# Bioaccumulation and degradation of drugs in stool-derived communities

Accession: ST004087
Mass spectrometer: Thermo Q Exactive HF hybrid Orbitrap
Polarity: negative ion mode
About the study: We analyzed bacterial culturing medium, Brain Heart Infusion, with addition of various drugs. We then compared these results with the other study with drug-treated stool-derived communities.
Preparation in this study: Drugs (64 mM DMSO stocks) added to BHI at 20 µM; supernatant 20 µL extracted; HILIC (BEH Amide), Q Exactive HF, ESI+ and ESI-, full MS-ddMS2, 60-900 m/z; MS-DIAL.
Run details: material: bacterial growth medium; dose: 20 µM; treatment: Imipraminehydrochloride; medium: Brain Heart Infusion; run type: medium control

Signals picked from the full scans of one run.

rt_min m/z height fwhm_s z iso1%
2.51 289.081 2.1e5 3 - -
2.51 403.035 1.9e5 2 - -
2.51 281.112 1.8e5 3 - -
2.51 289.042 1.3e5 2 - -
2.52 248.054 1.4e6 2 1 11
2.52 316.042 1.1e6 2 - -
2.52 792.861 1.0e6 3 1 14
2.52 860.849 6.0e5 3 1 14
2.52 335.048 4.9e5 2 - -
2.52 384.029 4.0e5 2 - -
2.52 102.956 2.6e5 4 - -
2.52 452.017 2.6e5 2 - -
2.52 84.990 2.1e5 3 - -
2.52 520.004 1.7e5 2 - -
2.52 112.648 1.5e5 4 - -
2.52 62.241 1.4e5 3 - -
2.52 62.240 1.4e5 3 - -
2.52 79.237 1.4e5 3 - -
2.52 212.115 1.3e5 2 - -
2.53 184.059 4.1e5 3 - -
2.53 228.049 2.2e5 3 - -
2.53 691.381 1.6e5 3 - -
2.53 793.362 1.5e5 3 2 96
2.53 657.388 1.5e5 3 - -
2.53 367.110 2.1e5 3 - -
2.54 160.061 1.1e6 4 1 7
2.54 132.923 7.7e5 4 - -
2.54 323.084 6.7e5 2 - -
2.54 98.938 3.0e5 7 - -
2.54 113.925 2.9e5 4 - -
2.54 391.072 2.7e5 3 - -
2.54 739.923 2.4e5 2 - -
2.54 543.169 1.8e5 2 - -
2.54 353.094 1.7e5 2 - -
2.55 116.920 6.1e5 7 - -
2.55 101.933 5.4e5 5 - -
2.55 475.182 5.0e5 2 1 33
2.55 299.123 4.9e5 3 - -
2.55 603.948 3.7e5 2 - -
2.55 285.107 3.6e5 4 - -
2.55 370.162 3.5e5 3 - -
2.55 145.923 3.5e5 2 - -
2.55 671.936 2.8e5 2 - -
2.55 495.190 2.6e5 2 - -
2.55 297.070 2.4e5 2 - -
2.55 102.931 1.7e5 2 - -
2.55 156.077 1.7e5 2 - -
2.55 142.928 1.7e5 4 - -
2.55 360.128 1.6e5 2 - -
2.55 287.068 1.3e5 3 - -
2.55 378.129 1.3e5 2 - -
2.55 331.998 1.3e6 3 1 8
2.55 399.985 8.3e5 3 - -
2.55 173.926 7.6e5 3 - -
2.55 473.208 7.2e5 3 1 24
2.55 467.973 5.9e5 2 - -
2.55 535.960 5.3e5 2 - -
2.55 223.084 3.8e5 5 - -
2.55 201.981 2.4e5 2 - -
2.55 400.220 1.8e5 3 - -
2.55 489.236 1.7e5 2 - -
2.55 521.187 1.4e5 2 - -
2.56 227.077 1.1e6 2 - -
2.56 143.118 1.9e5 2 - -
2.56 209.066 1.8e5 2 - -
2.56 618.998 1.3e5 2 - -
2.57 219.081 1.4e6 3 1 12
2.57 381.188 9.2e5 2 - -
2.57 415.035 5.3e5 2 - -
2.57 399.144 4.5e5 2 - -
2.57 316.188 4.3e5 3 - -
2.57 483.022 3.1e5 2 - -
2.57 569.258 2.7e5 2 - -
2.57 341.183 2.6e5 6 - -
2.57 270.146 2.1e5 2 - -
2.57 256.094 1.2e5 2 - -
2.57 506.237 1.3e6 3 1 28
2.57 77.024 1.2e6 2 - -
2.57 338.110 1.1e6 2 - -
2.57 77.026 1.1e6 2 - -
2.57 124.007 1.0e6 2 - -
2.57 185.056 1.0e6 3 - -
2.57 129.032 9.9e5 2 - -
2.57 347.047 9.6e5 2 - -
2.57 356.147 9.4e5 3 1 10
2.57 499.205 6.9e5 3 1 22
2.57 170.045 6.5e5 2 - -
2.57 256.044 4.3e5 1 - -
2.57 358.199 3.4e5 2 - -
2.57 114.055 3.4e5 4 - -
2.57 338.134 3.3e5 2 - -
2.57 512.273 2.7e5 2 - -
2.57 95.013 2.4e5 4 - -
2.57 412.202 2.2e5 1 - -
2.57 314.172 1.9e5 3 - -
2.58 346.162 1.4e6 2 - -
2.58 251.104 1.4e6 2 - -
2.58 188.056 1.3e6 2 - -
2.58 284.162 1.2e6 2 - -
2.58 249.091 1.1e6 3 1 29
